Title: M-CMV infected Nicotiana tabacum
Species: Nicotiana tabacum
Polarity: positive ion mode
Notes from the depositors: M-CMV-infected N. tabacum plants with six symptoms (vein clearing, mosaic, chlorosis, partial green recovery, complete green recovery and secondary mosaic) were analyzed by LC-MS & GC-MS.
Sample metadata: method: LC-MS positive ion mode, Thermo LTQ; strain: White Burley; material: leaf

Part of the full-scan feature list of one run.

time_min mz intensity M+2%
0.56 269.0 2.2e4 -
0.56 714.3 2.1e4 -
0.56 850.8 2.1e4 -
0.56 470.9 2.0e4 -
0.56 466.3 2.0e4 -
0.56 720.3 2.0e4 -
0.56 503.9 2.0e4 -
0.56 582.9 1.9e4 -
0.56 652.9 1.9e4 -
0.56 521.6 1.9e4 -
0.56 949.8 1.8e4 -
0.56 275.3 1.7e4 -
0.56 394.7 1.6e4 -
0.56 727.5 1.6e4 -
0.56 463.1 1.5e4 -
0.56 578.8 1.4e4 -
0.56 890.5 1.4e4 -
0.56 899.1 1.3e4 -
0.56 299.1 1.3e4 -
0.57 364.1 6.5e4 -
0.57 160.0 4.6e4 -
0.57 487.6 4.4e4 -
0.57 222.9 4.4e4 -
0.57 418.8 4.2e4 -
0.57 176.0 4.2e4 -
0.57 346.3 4.2e4 -
0.57 525.4 3.8e4 -
0.57 203.9 3.8e4 -
0.57 160.9 3.7e4 -
0.57 851.4 3.6e4 -
0.57 392.7 3.5e4 -
0.57 754.8 3.5e4 -
0.57 557.0 3.5e4 -
0.57 598.6 3.4e4 -
0.57 425.9 3.3e4 -
0.57 467.1 3.2e4 -
0.57 421.0 3.2e4 -
0.57 452.2 3.2e4 -
0.57 482.0 3.1e4 -
0.57 656.9 3.1e4 -
0.57 617.4 3.1e4 -
0.57 531.7 3.1e4 -
0.57 703.9 3.0e4 -
0.57 991.5 2.8e4 -
0.57 491.8 2.4e4 -
0.57 747.4 2.4e4 -
0.57 404.1 2.4e4 -
0.57 880.9 2.3e4 -
0.57 577.0 2.3e4 -
0.57 722.0 2.2e4 -
0.57 494.9 2.2e4 -
0.57 647.8 2.1e4 -
0.57 727.0 2.1e4 -
0.57 781.3 2.1e4 -
0.57 551.1 2.1e4 -
0.57 520.9 1.9e4 -
0.57 703.0 1.9e4 -
0.57 462.1 1.8e4 -
0.57 241.1 1.7e4 -
0.57 715.6 1.7e4 -
0.57 449.1 1.6e4 -
0.57 808.7 1.6e4 -
0.57 661.0 1.6e4 -
0.57 602.9 1.6e4 -
0.57 900.8 1.5e4 -
0.57 534.8 1.4e4 -
0.57 455.1 1.4e4 -
0.57 788.8 1.4e4 -
0.57 559.1 3.9e4 -
0.57 689.0 3.4e4 -
0.57 238.8 3.1e4 -
0.57 268.3 2.9e4 -
0.57 496.6 2.7e4 -
0.57 366.6 2.6e4 -
0.57 145.1 2.5e4 -
0.57 611.8 2.4e4 -
0.57 640.8 2.3e4 -
0.57 567.8 2.3e4 -
0.57 483.8 2.2e4 -
0.57 675.8 2.2e4 -
0.57 511.7 1.8e4 -
0.57 484.7 1.7e4 -
0.57 973.8 1.7e4 -
0.57 562.1 1.6e4 -
0.57 964.9 1.3e4 -
0.57 533.3 1.1e4 -
0.58 475.1 5.8e4 -
0.58 458.6 4.5e4 -
0.58 188.1 3.8e4 -
0.58 573.2 3.8e4 -
0.58 574.9 3.7e4 -
0.58 591.4 3.4e4 -
0.58 672.2 3.1e4 -
0.58 685.9 3.1e4 -
0.58 662.0 2.9e4 -
0.58 724.7 2.6e4 -
0.58 354.5 2.5e4 -
0.58 533.9 2.5e4 -
0.58 706.9 2.2e4 -
0.58 214.8 2.2e4 -
0.58 190.0 2.2e4 -
0.58 411.9 2.0e4 -
0.58 942.7 1.9e4 -
0.58 454.2 1.9e4 -
0.58 722.8 1.9e4 -
0.58 552.4 1.8e4 -
0.58 816.9 1.8e4 -
0.58 990.2 1.8e4 -
0.58 369.8 1.8e4 -
0.58 611.1 1.6e4 -
0.58 624.2 1.5e4 -
0.58 779.8 1.4e4 -
0.58 795.2 1.4e4 -
0.59 348.5 5.7e4 -
0.59 252.7 5.6e4 -
0.59 416.6 4.8e4 -
0.59 430.8 3.3e4 -
0.59 789.7 2.6e4 -
0.59 568.1 2.6e4 -
0.59 350.7 2.6e4 -
0.59 304.6 2.5e4 -
0.59 199.0 2.3e4 -
0.59 921.2 2.2e4 -
0.59 774.8 2.2e4 -
0.59 638.0 2.1e4 -
0.59 720.7 2.1e4 -
0.59 499.2 2.1e4 -
0.59 683.1 2.1e4 -
0.59 619.7 2.1e4 -
0.59 638.8 2.0e4 -
0.59 727.9 2.0e4 -
0.59 812.2 2.0e4 -
0.59 708.6 2.0e4 -
0.59 860.9 1.9e4 -
0.59 736.6 1.5e4 -
0.59 86.1 1.5e4 -
0.59 631.3 1.5e4 -
0.59 734.7 1.5e4 -
0.59 824.5 1.5e4 -
0.59 971.3 1.3e4 -
0.59 317.3 5.1e4 -
0.59 300.6 4.5e4 -
0.59 580.7 2.7e4 -
0.59 568.9 2.7e4 -
0.59 596.9 2.6e4 -
0.59 642.9 2.5e4 -
0.59 206.0 2.2e4 -
0.59 318.4 2.0e4 -
0.59 690.0 1.9e4 -
0.59 659.1 1.9e4 -
0.59 842.8 1.9e4 -
0.59 770.7 1.7e4 -
0.59 468.9 1.3e4 -
0.60 298.7 6.0e4 -
0.60 518.7 4.1e4 -
0.60 367.0 3.6e4 -
0.60 450.9 3.4e4 -
0.60 604.7 2.1e4 -
0.60 590.9 2.0e4 -
0.60 916.7 1.5e4 -
0.60 473.0 1.3e4 -
0.61 323.0 4.9e4 -
0.61 618.8 4.6e4 -
0.61 572.9 4.2e4 -
0.61 406.8 3.0e4 -
0.61 536.8 3.0e4 -
0.61 339.0 2.8e4 -
0.61 201.1 2.8e4 -
0.61 490.9 2.6e4 -
0.61 506.7 2.6e4 -
0.61 742.5 2.3e4 -
0.61 172.0 2.3e4 -
0.61 650.7 2.0e4 -
0.61 664.9 1.9e4 -
0.61 854.6 1.7e4 -
0.61 535.8 1.5e4 -
0.61 636.3 1.4e4 -
0.61 648.9 1.4e4 -
0.62 672.6 3.8e4 -
0.62 740.8 3.7e4 -
0.62 656.5 2.8e4 -
0.62 99.0 2.3e4 -
0.62 87.0 1.8e4 -
0.62 997.6 1.7e4 -
0.62 912.7 1.5e4 -
0.62 846.6 1.5e4 -
0.62 677.8 1.3e4 -
0.62 108.9 1.2e4 -
0.62 909.7 1.1e4 -
0.62 191.0 6.1e4 -
0.62 878.4 5.8e4 -
0.62 964.3 5.2e4 -
0.62 442.8 4.9e4 -
0.62 752.9 4.1e4 -
0.62 510.7 4.1e4 -
0.62 778.6 3.8e4 -
0.62 696.7 3.6e4 -
0.62 669.0 3.3e4 -
0.62 962.1 3.3e4 -
0.62 670.0 2.8e4 -
